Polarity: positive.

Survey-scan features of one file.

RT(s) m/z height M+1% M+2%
295 230.246 5.1e4 13 -
297 290.271 9.6e4 15 1
301 214.920 9.1e5 4 -
301 84.960 8.0e5 - -
301 186.924 1.8e5 - -
301 232.930 1.0e5 - -
303 142.976 3.5e4 - -
304 200.239 5.0e4 12 -
304 125.987 1.9e5 - -
305 288.291 4.4e4 17 -
306 215.158 3.1e4 - -
306 491.229 3.1e4 22 57
307 242.285 2.2e5 12 -
308 97.992 4.5e4 - -
308 254.249 3.2e4 17 -
319 280.263 3.5e4 20 -
320 387.322 4.8e4 21 3
325 437.192 2.8e4 21 4
327 459.245 9.6e5 19 2
327 475.221 2.1e5 18 7
327 459.465 4.6e4 5 -
327 238.112 4.3e4 22 -
329 413.337 6.7e4 21 3
330 302.306 4.2e4 17 -
331 214.919 8.5e5 4 -
331 84.960 7.7e5 - -
331 344.879 1.6e5 - -
331 279.096 4.6e4 17 -
331 298.044 3.0e4 - -
334 288.200 3.5e4 15 -
337 354.284 1.1e5 15 2
337 359.239 8.4e4 15 3
337 468.310 1.4e5 18 2
337 337.105 1.1e5 15 2
337 253.633 2.5e4 24 -
337 104.106 2.4e4 - -
341 228.270 3.7e4 - -
343 282.281 4.5e5 14 -
343 300.291 4.0e4 18 3
343 266.284 2.5e4 - -
344 284.295 6.0e4 15 -
344 289.143 4.9e4 13 2
346 416.338 2.9e4 23 4
346 452.278 5.3e4 17 -
347 374.318 2.5e4 21 3
348 266.641 5.1e4 - -
348 494.326 2.8e5 19 3
348 104.106 4.4e4 5 -
349 372.311 1.9e5 17 -
350 255.193 2.4e4 - -
351 299.221 1.1e5 13 2
352 343.245 3.2e4 16 -
352 302.305 9.5e4 16 -
352 284.295 2.6e4 18 -
354 520.341 1.5e5 21 3
354 279.647 3.3e4 27 -
355 544.338 2.5e4 26 -
357 482.323 4.0e4 20 -
358 526.292 2.6e4 27 -
358 398.328 5.8e4 20 10
359 568.338 6.9e4 25 -
360 478.294 1.9e5 19 3
360 502.293 6.0e4 22 8
360 473.198 2.3e4 20 -
361 214.920 9.7e5 4 -
361 84.960 8.1e5 - -
361 298.045 3.4e4 - -
361 566.321 3.5e4 23 -
361 520.341 2.2e6 20 3
361 279.650 3.1e5 24 -
361 542.323 3.0e5 21 -
361 544.341 2.5e5 22 3
361 104.108 1.2e5 4 -
361 520.574 8.8e4 17 -
361 604.293 5.9e4 25 4
361 291.646 4.3e4 29 -
361 520.752 3.0e4 - -
361 321.624 2.8e4 33 -
361 271.660 2.6e4 37 -
366 448.344 4.6e4 24 4
367 424.342 2.2e5 21 3
369 279.233 5.1e4 18 -
369 454.292 2.6e4 21 -
370 286.310 7.0e4 17 -
370 268.301 3.4e4 17 -
370 518.322 1.0e5 19 -
370 496.339 7.3e5 18 2
370 267.648 1.0e5 24 -
370 104.107 5.9e4 5 -
370 496.567 3.1e4 4 -
370 580.292 2.8e4 27 5
373 480.309 2.9e4 23 4
374 303.232 6.0e4 17 2
376 269.210 1.2e5 11 -
376 752.515 7.2e4 36 8
376 546.353 7.1e4 25 4
376 313.236 4.5e5 12 1
376 291.254 4.0e4 15 -
377 708.487 1.8e5 32 6
377 357.261 7.3e4 15 -
377 492.240 4.9e4 16 -
377 335.278 4.7e4 - -
377 713.441 3.1e4 30 8
377 454.295 8.4e5 16 2
377 476.274 8.0e4 16 -
377 436.282 6.8e4 21 3
377 246.623 6.5e4 23 -
377 454.509 3.9e4 - -
377 449.198 3.3e4 18 4
378 664.462 2.8e5 28 5
378 494.290 6.4e4 47 -
378 669.418 5.4e4 29 7
378 268.656 5.3e4 - -
379 497.343 2.4e6 15 2
379 518.322 2.0e6 22 2
379 267.648 1.2e6 22 -
379 496.567 5.6e5 21 -
379 515.316 5.1e5 50 -
379 580.292 2.4e5 20 -
379 496.742 2.3e5 31 -
379 496.854 1.8e5 - -
379 534.292 1.4e5 18 6
379 991.667 1.1e5 44 11
379 478.330 1.1e5 20 -
379 497.854 1.0e5 - -
379 518.555 9.3e4 6 -
379 762.976 8.3e4 73 -
379 497.963 7.8e4 - -
379 276.654 7.7e4 - -
379 309.625 5.7e4 28 -
379 507.324 5.3e4 60 -
379 526.300 4.1e4 51 -
379 599.439 3.3e4 27 -
379 356.529 3.0e4 57 -
379 765.979 2.9e4 92 -
379 280.174 2.9e4 - -
379 496.973 2.7e4 - -
379 184.074 2.7e4 - -
379 564.315 2.5e4 31 -
379 366.336 2.4e4 21 -
379 496.344 4.5e6 - -
379 620.435 4.2e5 24 4
379 459.249 9.0e4 18 3
379 625.394 7.1e4 28 5
379 597.281 4.4e4 26 4
379 518.732 2.7e4 - -
379 339.289 2.6e4 22 -
380 480.310 3.9e4 21 -
380 603.297 2.6e4 20 -
380 576.409 5.6e5 22 3
380 104.108 1.2e5 - -
380 581.367 8.5e4 25 4
381 544.337 4.0e4 22 -
381 522.355 2.2e5 20 -
381 537.341 1.2e5 23 3
381 280.657 3.6e4 29 -
381 532.386 5.1e5 21 -
382 399.253 6.3e4 - -
382 471.330 3.0e4 - -
382 400.345 1.7e6 17 2
382 488.357 3.3e5 20 3
382 493.312 2.0e5 20 3
382 421.233 1.4e5 14 2
382 400.546 7.6e4 19 -
382 332.332 6.0e4 21 3
382 449.289 2.0e5 19 2
382 444.332 1.6e5 18 2
383 427.306 3.9e4 - -
383 383.278 3.1e4 - -
383 405.261 2.3e5 16 2
383 361.235 1.5e5 16 3
384 214.918 2.9e4 7 -
385 125.987 1.2e5 3 -
386 259.634 7.3e4 24 -
386 475.212 5.9e4 - -
386 518.257 5.1e4 - -
387 480.310 1.1e6 19 -
387 440.313 1.1e6 19 2
387 502.289 8.9e4 19 -
387 480.530 5.6e4 5 -
387 339.291 5.0e4 18 3
387 479.281 2.8e4 41 -
387 462.298 1.7e5 17 2
387 239.636 8.7e4 21 -
387 422.304 6.5e4 18 -
387 440.527 6.0e4 6 -
387 435.218 5.0e4 16 -
387 478.265 4.7e4 - -
388 500.308 4.6e4 42 -
388 544.337 1.2e6 22 3
388 560.312 6.0e4 21 8
388 485.265 4.9e4 16 -
388 544.576 4.8e4 3 -
388 520.310 2.8e4 41 -
388 522.359 3.7e6 34 3
388 426.359 1.1e6 21 2
388 280.657 3.5e5 24 -
388 522.589 2.1e5 19 -
388 522.771 7.8e4 26 -
388 499.301 5.8e4 49 -
388 606.307 5.7e4 25 6
388 426.567 5.1e4 14 -
388 522.884 4.3e4 52 -
388 541.329 3.6e4 59 -
388 272.666 2.7e4 43 -
389 438.301 2.3e6 17 -
389 482.362 1.6e6 17 2
389 460.281 1.3e5 15 -
389 438.511 1.1e5 13 -
389 238.627 9.0e4 23 -
389 482.583 6.0e4 7 -
389 433.202 5.4e4 16 -
389 438.677 3.6e4 17 -
389 266.284 2.5e4 17 -
389 504.344 2.4e5 19 -
389 476.247 6.0e4 29 -
389 260.658 1.2e5 22 -
390 104.108 1.0e5 5 -
391 214.920 9.1e5 - -
391 84.960 7.5e5 - -
391 572.370 3.5e4 29 5
393 383.206 2.9e5 14 2
395 452.373 4.4e4 24 5
396 466.327 2.9e4 20 -
398 464.315 2.6e5 18 -
398 508.377 8.5e4 22 -
398 358.368 4.0e4 21 10
398 548.369 1.1e5 23 4
399 468.308 2.7e4 20 -
400 369.351 3.4e4 - -
400 368.352 7.8e4 - -
401 510.354 9.0e4 21 3
402 327.252 7.5e5 12 1
402 371.275 7.2e4 16 3
402 305.269 4.6e4 17 4
402 349.295 3.1e4 - -
403 283.223 2.1e5 - -
411 452.313 3.9e4 18 -
412 428.373 5.6e5 21 3
412 428.584 2.5e4 5 -
413 482.323 3.8e4 21 3
413 341.306 2.7e4 19 -
414 524.371 9.7e4 22 3
415 454.387 1.1e5 23 3
420 425.215 2.3e5 15 -
421 84.960 7.1e5 - -
421 232.930 9.6e4 - -
421 215.923 3.4e4 - -
421 725.552 4.8e4 36 13
422 482.326 2.6e6 18 2
422 504.307 2.6e5 18 -
422 341.306 1.1e5 18 -
422 482.546 1.1e5 16 -
422 520.271 7.2e4 19 -
422 477.229 4.3e4 - -
422 482.721 4.0e4 - -
422 501.298 3.0e4 50 -
422 464.315 1.6e5 20 3
422 260.641 1.1e5 26 -
423 522.320 5.1e4 52 -
423 524.372 3.7e6 35 4
423 546.353 1.6e6 21 3
423 524.606 2.0e5 22 -
423 524.787 7.5e4 31 -
423 562.325 7.2e4 23 9
423 546.592 6.2e4 6 -
423 282.164 5.8e4 - -
423 487.277 5.5e4 - -
423 524.902 5.0e4 52 -
423 506.359 3.0e4 25 -
423 631.327 2.3e4 24 -
423 281.666 2.5e5 - -
423 608.324 5.5e4 27 5
423 543.345 4.5e4 50 -
423 290.669 2.9e4 28 -
424 104.108 1.1e5 5 -
428 425.266 3.5e4 23 -
429 550.388 8.8e4 25 4
433 303.231 1.2e5 17 2
433 341.178 4.1e4 19 -
433 735.415 9.5e4 39 7
434 466.328 1.2e6 19 -
434 468.345 2.9e5 18 2
434 488.311 9.3e4 21 -
434 466.549 5.9e4 6 -
434 490.326 3.6e4 19 -
434 252.643 3.1e4 26 -
434 526.313 4.0e4 22 4
435 510.391 1.2e5 22 3
435 456.404 4.1e4 26 -
437 279.233 4.4e4 18 -
439 492.345 2.6e4 - -
440 263.237 3.1e4 16 -
440 337.274 2.8e4 20 -
440 377.265 2.7e4 20 -
440 197.121 2.6e4 21 -
444 735.414 2.8e4 40 10
448 329.246 6.0e5 18 2
448 367.194 1.1e5 16 -
448 385.167 4.7e4 21 32
448 311.237 3.6e4 21 -
448 373.210 4.9e4 19 -
450 214.919 8.4e5 - -
450 84.960 6.5e5 - -
452 237.222 4.7e4 14 -
453 735.398 6.8e5 36 12
454 719.424 3.9e6 62 13
454 714.465 6.2e5 40 7
454 742.496 4.8e5 38 7
454 473.193 4.2e5 20 3
454 719.696 2.6e5 23 3
454 307.129 1.2e5 13 2
454 719.801 9.8e4 - -
454 719.910 9.2e4 24 -
454 720.042 6.3e4 50 -
454 368.199 2.8e4 44 -
454 714.737 2.5e4 9 -
454 455.181 2.4e4 23 -
455 741.403 3.2e4 - -
455 717.409 3.0e5 34 -
455 305.248 1.9e6 18 1
455 703.573 3.2e5 34 -
455 287.239 1.9e5 - -
455 361.165 1.3e5 19 32
455 343.196 1.2e5 17 2
455 269.227 6.0e4 - -
455 305.562 3.7e4 12 -
455 788.608 3.3e4 - -
455 288.239 3.1e4 11 -
455 221.154 3.1e4 13 -
456 349.211 7.0e4 17 -
456 270.279 3.3e4 - -
457 313.274 8.4e4 16 2
457 282.277 3.0e4 17 -
458 368.426 6.8e4 22 3
459 331.263 1.6e5 19 2
461 808.582 6.4e5 36 17
461 725.554 4.7e5 31 12
461 263.237 4.0e5 15 -
461 806.564 2.1e5 29 -
461 830.564 1.7e5 39 -
461 780.551 1.7e5 33 -
461 337.169 1.5e5 16 34
461 828.550 1.2e5 40 -
461 756.551 1.1e5 30 -
461 245.227 9.7e4 15 -
461 832.578 7.6e4 27 -
461 754.535 3.3e4 32 -
461 834.592 3.2e4 30 18
461 281.247 3.0e4 - -
461 850.551 2.6e4 34 12
461 319.196 2.5e4 19 -
462 804.549 6.2e5 - -
462 778.534 1.0e5 35 -
462 752.521 3.6e4 34 -
462 768.568 2.9e4 28 28
463 339.290 3.2e4 21 -
464 313.275 1.2e5 17 -
468 282.222 1.8e5 17 2
469 413.325 2.2e5 17 2
469 339.289 3.6e4 20 -
470 357.300 2.4e4 19 -
471 196.171 2.0e5 - -
471 307.264 9.1e4 18 2
471 198.185 6.9e4 - -
471 363.183 3.2e4 21 33
473 90.508 4.5e4 - -
473 139.987 1.2e5 - -
475 141.984 4.1e4 - -
478 488.357 3.1e4 - -
479 494.358 2.9e4 23 -
480 125.987 2.9e4 - -
481 675.542 7.0e4 31 7
481 697.523 5.8e4 32 5
481 760.586 5.5e5 33 6
481 744.558 3.5e4 34 -
481 333.279 3.5e4 20 -
481 786.600 2.6e5 37 -
481 705.583 4.5e4 - -
481 734.566 2.5e4 - -
482 406.328 9.1e4 21 3
482 338.342 7.8e4 20 2
485 701.557 3.5e4 44 -
486 395.219 2.7e4 20 39
486 537.339 3.3e4 - -
489 782.567 1.2e6 41 -
489 804.549 9.6e5 36 -
489 766.546 5.8e4 38 -
489 782.851 5.0e4 10 -
489 723.537 4.5e4 56 -
489 804.839 2.9e4 6 4
489 581.366 2.8e4 28 6
490 449.287 3.4e4 - -
493 310.309 2.6e4 19 -
494 284.295 3.1e4 18 -
501 784.578 1.7e5 32 -
508 732.554 5.6e4 33 -
510 304.302 3.9e4 - -
510 284.297 3.1e4 20 -
511 758.567 2.5e5 37 -
